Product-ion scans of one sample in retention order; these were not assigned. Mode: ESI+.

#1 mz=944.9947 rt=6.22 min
strong (>30%): 944.987
medium (5-30%): 337.103 738.055 804.866 207.148 607.065 295.106 773.661 743.620 748.308 405.788 273.956 632.601 738.487 634.575 870.447 273.154 802.760 365.125 799.569 178.098 670.730

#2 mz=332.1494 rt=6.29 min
strong (>30%): 149.059 105.033
medium (5-30%): 150.063 151.154 199.033 250.939 245.033
weak (<5%): 127.084 158.923 177.004

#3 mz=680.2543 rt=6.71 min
strong (>30%): 365.134 337.099
medium (5-30%): 366.138 338.106 339.108
weak (<5%): 451.050 559.177 269.068

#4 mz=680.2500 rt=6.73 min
strong (>30%): 365.135 337.102
medium (5-30%): 366.140 338.106 367.138
weak (<5%): 254.089 196.084 438.078 365.205 220.946 245.115 243.101 410.806

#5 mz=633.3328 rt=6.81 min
strong (>30%): 319.224 337.102
medium (5-30%): 320.226 121.026 301.096 253.038 249.195 440.208 576.816 448.998 514.254 435.129 458.759 415.086 405.304 494.895 489.028 366.142 321.133 225.062 426.699

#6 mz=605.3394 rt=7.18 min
strong (>30%): 337.102
medium (5-30%): 338.106 291.230 339.113
weak (<5%): 292.236

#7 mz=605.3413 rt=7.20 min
strong (>30%): 337.103
medium (5-30%): 291.228 338.110
weak (<5%): 336.120

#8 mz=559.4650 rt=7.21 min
strong (>30%): 291.228
medium (5-30%): 292.232 379.195 410.001 347.262 337.110 531.490 345.208 457.045 233.077 421.888 480.186 520.758
weak (<5%): 368.852 192.878 366.860 164.917 497.112 197.007 370.723

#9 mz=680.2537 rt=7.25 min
strong (>30%): 365.133 337.102
medium (5-30%): 366.134 338.108
weak (<5%): 164.920

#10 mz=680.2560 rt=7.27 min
strong (>30%): 365.134 337.102
medium (5-30%): 366.138 338.107 367.146
weak (<5%): 339.106

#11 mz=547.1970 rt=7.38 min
strong (>30%): 337.102
medium (5-30%): 338.107 233.077 223.126 436.421 467.818 433.075 313.273 365.137 214.962 489.102
weak (<5%): 291.184 375.237 349.013 384.928 470.156 242.883 337.042 330.842 504.957

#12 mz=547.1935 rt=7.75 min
strong (>30%): 337.104
medium (5-30%): 233.079 338.104 164.918 220.973 235.129 206.955 148.930 462.727 501.938 428.986 105.033 478.360
weak (<5%): 365.137 342.813 251.132 407.190 234.081 318.967

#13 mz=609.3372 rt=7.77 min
strong (>30%): 609.341
medium (5-30%): 337.106
weak (<5%): 365.136 295.162 576.315 175.140 275.166 352.877 267.162 311.264 338.109 458.956 489.966 295.196 436.811 220.136 591.093 607.396 458.866 478.259 228.874 261.136 312.146 478.836 371.195 359.251 567.269 350.890 463.087 330.873

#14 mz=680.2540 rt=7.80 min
strong (>30%): 365.135 337.102
medium (5-30%): 366.136 338.108

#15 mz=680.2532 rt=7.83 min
strong (>30%): 365.135 337.105
medium (5-30%): 366.139 338.106 184.072
weak (<5%): 367.141

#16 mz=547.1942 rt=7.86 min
strong (>30%): 337.103
medium (5-30%): 338.110 233.083 279.152 380.827 490.784 306.748 445.333 342.863 234.089 361.017 508.791 309.126 448.224 381.935 336.112 232.932
weak (<5%): 313.196 384.854

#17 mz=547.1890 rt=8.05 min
strong (>30%): 337.104 233.079
medium (5-30%): 338.104 343.229 329.066 164.920 102.018 365.134 462.789 124.073 301.903 165.913 235.103 334.992 235.144 452.869 374.854 342.901 449.072 277.180
weak (<5%): 351.164 446.758

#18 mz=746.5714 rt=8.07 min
strong (>30%): 184.071
medium (5-30%): 577.515 578.509 551.948 243.037 109.100 204.086 496.299 692.622 605.540 538.760 325.277 282.834 354.947 743.421 185.073 544.801 605.582 362.868 454.898 727.114 386.283 496.838 549.443 338.106 548.648 366.144 277.205
weak (<5%): 743.660

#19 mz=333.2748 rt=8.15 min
strong (>30%): 149.059 105.033
medium (5-30%): 150.063 106.036 140.997
weak (<5%): 240.271

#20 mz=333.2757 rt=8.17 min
strong (>30%): 105.034 149.058
medium (5-30%): 106.036 150.065 240.278 92.066 129.067 105.012
weak (<5%): 105.078 157.065 119.083

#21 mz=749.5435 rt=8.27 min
strong (>30%): 184.073
medium (5-30%): 577.518 164.918 337.103 490.822 416.748 594.913 309.075 140.062 155.144 605.557 606.607 364.264 588.890 115.073 339.248 282.281 394.852 419.250 577.577 313.289 339.292 437.316 649.587 579.539 432.174 163.076 389.308 222.877 606.544 632.135 578.546 584.683
weak (<5%): 149.110 355.009 365.137

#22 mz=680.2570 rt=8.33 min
strong (>30%): 365.135 337.103
medium (5-30%): 366.138 338.105
weak (<5%): 367.140

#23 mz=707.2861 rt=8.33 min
strong (>30%): 365.132 366.140
medium (5-30%): 184.076 562.704 243.098 340.384 367.137 279.273 105.031 363.253 338.100 311.295 375.226 95.079 413.371 306.856 338.784 503.282 334.913 448.758 560.247
weak (<5%): 318.918 411.364 292.872 343.336 338.373 385.854

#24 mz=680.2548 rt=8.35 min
strong (>30%): 365.134 337.100
medium (5-30%): 366.134 338.104

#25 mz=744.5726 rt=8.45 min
strong (>30%): 184.073
medium (5-30%): 605.551 365.135 337.100 195.002 271.028 313.264 577.517 367.129 107.087 218.094 688.776 265.250 341.304 284.905 551.533 672.893 358.844 601.693 443.282 540.994 552.490 308.288 338.102 502.714 365.293

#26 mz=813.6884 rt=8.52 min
strong (>30%): 184.072
medium (5-30%): 185.074 811.584 808.585 626.510 342.792 168.044 627.519 750.517 117.089 280.838 748.615 629.556 128.951 146.982 281.221 184.046 107.088 715.602 498.231 800.566 480.029 505.137
weak (<5%): 440.834 810.568 506.738 512.800 559.535 350.988 756.469 787.587 646.648

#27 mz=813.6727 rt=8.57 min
strong (>30%): 184.074
medium (5-30%): 629.563 146.984 756.568 811.574 810.592 208.004 628.536 249.185 626.518 622.416 109.026 488.769 476.222 346.875 521.810 85.095 185.077 732.445 751.518 811.633 604.537 292.097 720.823 365.122 541.016 574.479 560.676 772.498
weak (<5%): 809.587 124.994 243.939 650.676 402.912 208.996 298.808

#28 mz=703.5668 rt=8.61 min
strong (>30%): 184.072 365.135
medium (5-30%): 340.291 247.208 492.259 339.284 563.538 392.834 311.255 364.265 500.995 404.873 185.080 294.879 306.841 246.871 260.833 195.148 214.992 111.081
weak (<5%): 318.090 226.951 337.112 395.828 125.001 589.517 316.977 426.840 374.838 364.172 200.851 292.942 605.402

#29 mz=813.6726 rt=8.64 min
strong (>30%): 184.073
medium (5-30%): 146.980 757.562 627.524 208.000 756.537 793.633 183.123 396.985 810.586 537.841 291.160 487.229 618.820 143.008 427.960 697.470 245.220 520.263 364.768 341.311 746.779
weak (<5%): 629.545 630.651 650.710 232.900 526.733 740.530 185.081 454.785 239.235 263.046 488.096 752.698 164.926 493.224

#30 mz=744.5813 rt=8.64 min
strong (>30%): 184.071
medium (5-30%): 605.559 146.979 226.948 606.551 211.047 337.103 293.209 376.214 124.998 165.171 185.077 566.971 303.888 184.040 603.536 149.129 155.065 319.223 301.145 183.100 365.138 683.498 571.745 300.892 205.077 464.383 207.785
weak (<5%): 195.008 604.454 425.824 666.486 699.490 561.004 570.782 421.839

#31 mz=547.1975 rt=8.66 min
strong (>30%): 337.104
medium (5-30%): 338.106 233.075 545.370 206.905 235.089 336.065 142.934 365.140 385.280 332.176 222.900
weak (<5%): 226.945 294.874 218.918 446.045

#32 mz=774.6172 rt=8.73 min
strong (>30%): 184.072 195.002
medium (5-30%): 603.527 577.516 185.077 771.525 610.385 337.107 599.496 146.990 224.874 339.332
weak (<5%): 439.145 264.850 386.322 719.453 604.523 772.584 341.294 161.124 480.720 307.301 678.847 455.286 570.098

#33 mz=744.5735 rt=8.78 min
strong (>30%): 184.073
medium (5-30%): 86.098 605.549 228.896 232.916 89.058 577.524 99.118 123.043 425.231 206.120 290.857 606.541 457.294 308.299 338.300 578.538 183.832 381.841 560.456 603.539 450.779 226.940 287.193 364.266 155.009 339.281 265.252 343.227 195.000 602.760
weak (<5%): 311.311 337.108 362.058 571.335 117.091

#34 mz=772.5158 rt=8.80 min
strong (>30%): 184.072 195.001
medium (5-30%): 603.531 599.516 577.520 629.552 339.291 604.527 630.557 578.566 453.830 713.457 456.833 146.981 229.952 603.864 756.542 165.166 239.244 196.078 419.410 579.684 196.013 147.121
weak (<5%): 376.929 566.529 139.079 442.712 492.762 712.459 351.249 137.095 478.330 631.566 568.895 310.931

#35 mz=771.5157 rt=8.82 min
strong (>30%): 184.073 195.003
medium (5-30%): 771.508 577.520 429.078 339.284 351.297 365.136 578.519 120.963 164.923 264.868 295.859 587.492 377.308 261.103 457.194 429.379 276.230 278.891 332.290 261.220 362.932 366.163 712.476 727.470 276.930 605.540 625.505 239.101 286.830 337.103 518.958 599.512 676.496
weak (<5%): 360.851

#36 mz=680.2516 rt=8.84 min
strong (>30%): 365.134 337.103
medium (5-30%): 366.138 338.102

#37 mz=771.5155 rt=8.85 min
strong (>30%): 184.072 195.001
medium (5-30%): 339.285 771.513 565.517 578.525 712.475 634.585 181.141 701.089 396.755 738.603 374.913 743.563 337.098 146.986 631.556 500.851 178.973 369.364 576.640 177.110 760.594 388.179 466.244 481.831 606.418 133.080 365.817 448.772 428.897 534.768 311.258 373.816 434.237 579.521

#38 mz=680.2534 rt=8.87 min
strong (>30%): 365.134 337.103
medium (5-30%): 366.137 338.107

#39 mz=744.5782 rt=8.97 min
strong (>30%): 184.073
medium (5-30%): 603.530 605.563 265.247 195.004 340.293 135.002 226.957 577.516 95.085 224.883 110.106 339.308 209.155 397.375
weak (<5%): 147.117 124.999 334.138 129.084 617.091 277.937 303.903 354.775 293.928 420.891 286.914 572.468 336.126 233.162 601.508

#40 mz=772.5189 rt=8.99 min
strong (>30%): 195.003 184.072
medium (5-30%): 772.523 577.532 196.007 560.551 770.604 711.481 95.085 265.292 263.954 339.292 210.993 282.839 568.766 458.700 338.102 135.114 308.291 432.841 617.509 185.069 346.104 385.270 591.532 712.670 626.516 656.569 712.472 633.514 384.780 582.519 698.472 505.319 579.532 265.257

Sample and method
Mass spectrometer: maXis
Study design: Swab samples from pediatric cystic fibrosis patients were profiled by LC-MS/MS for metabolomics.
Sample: method: maXis LC-MS/MS; run type: pooled QC
Data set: Pediatric CF samples
Repository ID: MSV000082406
